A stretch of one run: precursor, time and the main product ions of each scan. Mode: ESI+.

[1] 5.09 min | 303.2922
240.2518 25 / 241.2521 100 / 242.2381 50

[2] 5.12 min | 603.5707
175.1257 8 / 192.2163 9 / 221.2816 35 / 240.2780 14 / 265.2292 14 / 302.3271 100 / 303.3232 62 / 321.7392 17 / 324.3097 11 / 328.6910 9 / 335.2774 18 / 343.7794 12 / 368.6883 9 / 410.0489 16 / 423.7079 8 / 431.8613 10 / 436.7026 10 / 447.8401 13 / 493.8420 10 / 514.6256 12 / 525.0188 29 / 539.1801 12 / 539.8016 9 / 550.4952 13 / 567.5046 16 / 585.3418 12 / 586.6000 13 / 595.0546 18

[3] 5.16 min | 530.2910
135.0480 100 / 301.3584 16 / 310.9341 5 / 419.2846 69 / 437.1967 7 / 513.3575 6 / 520.8558 8

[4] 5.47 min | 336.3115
120.1170 6 / 124.0069 5 / 139.0712 5 / 225.0264 5 / 274.1918 18 / 275.1971 100 / 330.4080 5 / 332.6785 5

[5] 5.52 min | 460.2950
233.7434 7 / 293.2720 7 / 340.2054 4 / 355.3667 4 / 363.3165 8 / 379.0767 9 / 380.3565 98 / 381.2533 6 / 390.4677 4 / 395.9207 7 / 399.2600 4 / 400.3399 24 / 402.3639 8 / 409.1145 5 / 415.7258 5 / 416.3962 5 / 417.5050 4 / 422.4594 13 / 441.4772 6 / 442.4833 39 / 443.3718 100 / 451.0792 8

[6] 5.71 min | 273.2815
240.2959 8 / 241.2787 100 / 242.2915 32 / 255.3179 33 / 256.3056 9

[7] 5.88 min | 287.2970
240.2331 13 / 241.2363 100 / 242.2393 42 / 287.2971 89

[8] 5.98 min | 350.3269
171.1702 13 / 218.1277 11 / 333.3564 100

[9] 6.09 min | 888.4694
493.2383 100 / 539.5400 5 / 569.3866 8 / 703.4441 56 / 735.6920 5 / 736.7448 15 / 737.4985 14 / 777.4535 66 / 803.3015 5 / 806.4624 7 / 807.9304 4

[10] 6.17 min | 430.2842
230.2249 11 / 248.2502 5 / 260.1896 5 / 312.8885 8 / 314.3180 6 / 321.0370 12 / 326.3542 7 / 329.2776 6 / 342.2272 15 / 350.3988 100 / 373.2237 6 / 411.4190 19 / 413.4243 37 / 421.9420 8

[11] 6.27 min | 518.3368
208.9230 5 / 235.1415 5 / 240.8522 5 / 264.2020 8 / 280.3254 16 / 291.1845 10 / 300.1725 5 / 308.2535 22 / 378.8690 35 / 437.4259 11 / 438.4546 100 / 458.3116 11 / 459.3584 20 / 500.4763 39 / 501.1740 8

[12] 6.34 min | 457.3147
154.1521 7 / 213.0137 6 / 221.2418 6 / 229.2362 12 / 272.2011 16 / 285.0941 10 / 313.2197 10 / 314.2533 9 / 333.2843 6 / 339.2868 7 / 343.3288 11 / 351.3504 10 / 353.2904 12 / 357.2152 6 / 370.3431 10 / 375.0352 27 / 383.2387 17 / 396.4820 6 / 397.4799 31 / 399.3268 100 / 400.3471 22 / 413.4789 17 / 425.2273 6 / 426.7021 9 / 428.3982 8 / 439.4332 92 / 440.5274 26 / 447.9279 10

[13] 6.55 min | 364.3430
105.0701 100 / 129.9873 15 / 139.9642 16 / 154.9330 39 / 227.7489 17 / 229.1890 16 / 246.8520 15 / 254.0757 18 / 260.0222 45 / 286.0388 18 / 303.2299 46 / 310.9627 16

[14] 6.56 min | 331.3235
268.2644 14 / 269.2679 43 / 270.2710 100 / 331.3259 14

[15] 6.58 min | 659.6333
233.2678 14 / 268.3130 20 / 290.0606 10 / 300.6913 36 / 320.2222 14 / 329.3059 73 / 330.3524 97 / 351.1592 82 / 377.8826 18 / 442.5084 14 / 444.7578 12 / 449.3460 15 / 457.4312 19 / 460.3103 10 / 461.0305 11 / 467.7750 10 / 478.4092 16 / 482.4456 10 / 489.4018 10 / 515.4382 11 / 526.1752 12 / 546.4832 13 / 574.1206 25 / 598.4973 20 / 601.6897 10 / 628.8477 26 / 641.2994 15 / 642.5421 100

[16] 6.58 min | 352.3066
142.9388 24 / 290.2463 13 / 291.2497 100 / 293.2669 5 / 337.2776 4

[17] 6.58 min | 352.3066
290.2593 15 / 291.2350 100 / 335.3574 22

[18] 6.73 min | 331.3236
115.1102 10 / 116.0958 5 / 241.2689 6 / 268.3200 17 / 269.3110 100 / 270.2882 26

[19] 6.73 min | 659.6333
268.2570 8 / 299.2893 10 / 353.3589 17 / 369.8083 31 / 387.3535 22 / 427.2730 7 / 459.2620 13 / 461.3459 26 / 471.2878 12 / 477.8260 8 / 478.5078 22 / 492.5847 17 / 517.0503 12 / 529.3173 11 / 535.2853 31 / 561.6572 15 / 574.4388 9 / 577.1752 43 / 578.5004 25 / 587.9991 46 / 597.7963 9 / 598.8348 23 / 603.3015 20 / 614.3025 9 / 623.4522 22 / 632.4031 21 / 641.4830 100 / 642.5159 85

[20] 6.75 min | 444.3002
277.3405 6 / 347.4018 13 / 364.3600 100 / 366.1935 5 / 376.4487 5 / 384.4423 5 / 391.3364 6 / 425.4059 7 / 426.5097 7 / 427.4334 36

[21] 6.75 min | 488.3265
273.0706 7 / 385.2558 7 / 391.4190 13 / 408.2953 100 / 471.4336 46 / 479.9330 6

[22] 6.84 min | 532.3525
165.1133 5 / 368.2195 7 / 445.3972 13 / 452.3699 100 / 453.1846 4 / 489.4056 5 / 514.9042 14 / 515.5438 21

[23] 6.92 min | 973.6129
233.2086 20 / 281.2745 12 / 431.4551 14 / 457.3848 16 / 519.9346 16 / 534.7688 17 / 633.4559 14 / 749.6027 13 / 766.9238 14 / 806.7403 19 / 807.6592 12 / 820.8331 12 / 824.8153 26 / 853.7011 15 / 864.6689 25 / 865.7494 19 / 882.6155 19 / 888.0255 15 / 891.5449 100 / 893.5040 24 / 913.3234 32 / 914.3903 22 / 915.5976 42 / 938.1619 15 / 940.9022 20 / 941.6557 28 / 954.9077 18 / 957.1479 13

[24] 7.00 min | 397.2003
142.8938 5 / 268.3373 4 / 271.1726 100 / 317.3180 23 / 379.3409 11 / 380.3717 9 / 388.9701 6

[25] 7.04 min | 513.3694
375.2473 100 / 454.3249 15 / 455.3052 62 / 495.4946 19 / 496.5714 7

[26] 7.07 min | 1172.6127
419.2290 23 / 492.1188 5 / 493.2707 50 / 569.4915 8 / 609.3746 11 / 703.4156 60 / 777.4082 82 / 798.4719 4 / 827.6014 5 / 853.4866 5 / 987.4617 50 / 1020.3217 7 / 1060.3622 12 / 1061.6395 100 / 1096.6251 6 / 1153.2134 7

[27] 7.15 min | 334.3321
119.1185 14 / 120.0634 10 / 133.1593 5 / 134.1315 7 / 274.3232 6 / 317.2614 100

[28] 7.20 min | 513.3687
90.0636 26 / 101.0199 13 / 104.8688 13 / 122.0180 14 / 133.0862 100 / 134.0900 18 / 155.1528 15 / 162.8061 13 / 201.1949 17 / 210.1843 15 / 214.7523 15 / 271.3150 33 / 272.1641 14 / 281.0288 17 / 327.2012 16 / 330.0902 13 / 330.1308 14 / 411.6807 13 / 433.1806 17 / 457.1177 14 / 467.7501 13 / 472.3251 14 / 495.5286 16

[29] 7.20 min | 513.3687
373.7251 7 / 375.2709 100 / 455.1652 68 / 495.4544 23 / 496.5027 8

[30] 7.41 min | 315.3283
268.2647 6 / 269.2679 58 / 270.2708 42 / 315.3286 100

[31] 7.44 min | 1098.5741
419.2869 13 / 569.2866 12 / 703.3832 100 / 853.4809 10 / 987.5219 88

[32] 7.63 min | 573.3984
133.0966 22 / 137.9825 13 / 154.8561 16 / 177.1499 16 / 184.0816 55 / 221.2164 19 / 229.2847 12 / 291.2839 24 / 293.2282 21 / 311.3041 20 / 335.1468 14 / 381.2832 13 / 411.3115 13 / 425.4102 20 / 435.3367 42 / 443.2812 12 / 447.4190 26 / 470.4029 85 / 471.7188 27 / 472.9378 16 / 483.5543 15 / 486.4236 16 / 491.2942 14 / 515.4458 100 / 541.5641 21 / 554.4526 58 / 555.4708 84 / 556.4128 79

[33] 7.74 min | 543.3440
163.2008 9 / 183.8727 13 / 215.1903 24 / 283.2354 81 / 284.3349 18 / 327.6754 10 / 349.6696 16 / 351.3831 17 / 371.8732 14 / 384.1996 11 / 393.3616 12 / 409.2026 23 / 428.3734 10 / 436.8006 41 / 478.8775 8 / 481.5243 8 / 483.1630 15 / 485.2654 69 / 496.7248 9 / 500.5031 13 / 501.4696 10 / 512.8941 11 / 515.6695 9 / 524.6501 35 / 525.5861 100 / 526.5024 15 / 534.2640 17 / 534.9243 49

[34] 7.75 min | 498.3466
104.0844 11 / 184.0752 32 / 185.0724 16 / 186.1372 7 / 478.4002 5 / 479.4228 46 / 480.4253 100

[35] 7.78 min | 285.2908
240.2329 57 / 285.2909 100

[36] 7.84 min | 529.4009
104.1074 55 / 184.0741 100 / 511.3910 9 / 529.4018 30

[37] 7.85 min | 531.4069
104.1072 47 / 105.1105 11 / 184.0738 100 / 185.0774 26 / 186.0782 8 / 512.3931 12 / 531.4070 17

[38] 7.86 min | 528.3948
104.1070 44 / 121.9816 9 / 161.0159 7 / 184.0737 100 / 210.7728 7 / 218.1488 8 / 265.7882 8 / 284.7558 7 / 347.1768 8 / 486.0881 8 / 498.3085 8 / 511.3916 16

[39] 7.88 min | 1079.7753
104.1072 68 / 492.3090 100 / 551.3828 45

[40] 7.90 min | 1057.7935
104.1072 58 / 184.0739 80 / 511.3901 16 / 529.4008 100

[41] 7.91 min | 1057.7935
511.4899 22 / 528.7060 9 / 529.6974 100 / 543.4736 9 / 632.5381 29

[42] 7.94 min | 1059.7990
104.1073 76 / 105.1106 12 / 184.0741 100 / 185.0778 19 / 186.0786 8 / 492.3103 5 / 511.3912 7 / 512.3929 9 / 513.3950 7 / 529.4015 42 / 530.4047 62 / 531.4073 44

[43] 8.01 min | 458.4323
441.3961 100

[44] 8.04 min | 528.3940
104.1072 61 / 184.0738 100 / 510.3856 13 / 528.3964 59

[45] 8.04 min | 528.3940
184.0455 36 / 357.2857 6 / 509.7367 6 / 510.4348 100 / 511.4656 28

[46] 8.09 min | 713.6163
181.0882 4 / 204.9996 5 / 252.2385 10 / 296.2169 22 / 329.1453 5 / 353.2019 4 / 357.2896 100 / 377.3751 7 / 397.3484 5 / 412.3481 7 / 491.2175 12 / 499.2889 7 / 520.4699 16 / 531.2875 15 / 568.5919 5 / 588.4076 5 / 637.3738 9 / 638.1584 6 / 652.4020 11 / 654.3557 4 / 655.5086 12 / 670.6357 10 / 678.8439 7 / 681.5529 7 / 685.6932 11 / 695.4493 58

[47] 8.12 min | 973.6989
346.3889 13 / 469.3370 17 / 487.3524 100 / 912.7396 7

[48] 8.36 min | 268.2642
95.0069 5 / 167.0131 13 / 173.1969 19 / 176.0946 4 / 188.1738 29 / 204.1265 10 / 207.1356 21 / 208.1492 17 / 226.2831 17 / 232.2485 12 / 240.2360 12 / 250.2820 100 / 251.2914 19

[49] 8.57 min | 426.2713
105.0701 100 / 106.0734 73 / 107.0767 11 / 226.1306 5 / 302.1620 5 / 303.1651 5 / 330.1944 4 / 331.1967 7

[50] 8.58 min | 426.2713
105.0300 13 / 106.0558 9 / 225.1377 14 / 226.1194 31 / 227.1220 20 / 301.1883 15 / 302.1747 78 / 303.1504 100 / 330.1743 6 / 331.2694 8

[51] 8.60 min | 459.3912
159.1521 9 / 368.6780 15 / 369.3071 100 / 441.3813 18 / 442.3143 71

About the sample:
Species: Homo sapiens
Acquired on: LTQ Orbitrap Velos
Study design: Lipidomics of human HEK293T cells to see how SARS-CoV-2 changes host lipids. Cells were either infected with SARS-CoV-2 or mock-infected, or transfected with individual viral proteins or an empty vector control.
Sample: time: 48 h; strain: HEK293T; material: cells; treatment: viral protein NSP4 plasmid
Data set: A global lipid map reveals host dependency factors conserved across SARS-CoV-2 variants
